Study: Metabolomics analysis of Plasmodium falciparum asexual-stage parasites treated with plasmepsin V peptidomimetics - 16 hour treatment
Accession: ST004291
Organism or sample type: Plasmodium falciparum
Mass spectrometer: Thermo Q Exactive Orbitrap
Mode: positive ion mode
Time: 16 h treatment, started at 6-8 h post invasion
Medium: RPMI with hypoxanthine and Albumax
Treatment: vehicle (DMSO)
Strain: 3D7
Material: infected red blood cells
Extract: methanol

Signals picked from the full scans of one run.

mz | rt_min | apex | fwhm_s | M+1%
249.206 | 11.91 | 4.7e4 | 5 | -
440.828 | 11.91 | 4.5e4 | 6 | -
154.059 | 11.92 | 4.3e4 | 10 | -
453.428 | 11.92 | 4.0e4 | 9 | -
205.090 | 11.94 | 1.3e5 | 34 | -
173.042 | 11.94 | 1.3e5 | 14 | -
133.049 | 11.94 | 7.8e4 | 8 | -
151.060 | 11.94 | 7.5e4 | 10 | -
456.352 | 11.94 | 5.4e4 | 10 | -
163.075 | 11.94 | 3.9e4 | 8 | -
148.097 | 11.94 | 3.8e4 | 14 | -
212.058 | 11.96 | 1.9e5 | 7 | -
212.138 | 11.96 | 8.2e4 | 9 | -
170.092 | 11.96 | 4.6e4 | 7 | -
340.343 | 11.96 | 4.5e4 | 7 | -
212.061 | 11.97 | 6.2e4 | 10 | -
261.119 | 11.97 | 4.6e4 | 5 | -
340.315 | 11.97 | 4.1e4 | 22 | -
168.123 | 11.97 | 4.1e4 | 13 | -
455.167 | 11.99 | 1.8e5 | 25 | 20
326.080 | 11.99 | 1.0e5 | 16 | -
168.087 | 11.99 | 8.0e4 | 19 | -
146.081 | 12.00 | 1.9e5 | 17 | -
267.155 | 12.00 | 6.5e4 | 31 | -
479.942 | 12.00 | 6.3e4 | 13 | -
151.032 | 12.00 | 5.2e4 | 13 | -
787.665 | 12.00 | 4.8e4 | 10 | -
217.154 | 12.00 | 4.2e4 | 12 | -
212.176 | 12.00 | 4.1e4 | 44 | -
283.129 | 12.02 | 4.9e4 | 6 | -
100.075 | 12.02 | 3.8e4 | 10 | -
497.337 | 12.02 | 3.8e4 | 26 | -
268.014 | 12.05 | 1.5e5 | 18 | -
373.978 | 12.05 | 1.4e5 | 17 | -
435.979 | 12.05 | 7.1e4 | 12 | -
581.960 | 12.05 | 6.3e4 | 11 | -
212.011 | 12.05 | 5.4e4 | 13 | -
215.139 | 12.05 | 3.9e4 | 10 | -
733.254 | 12.07 | 1.0e5 | 12 | 43
308.006 | 12.07 | 7.3e4 | 17 | -
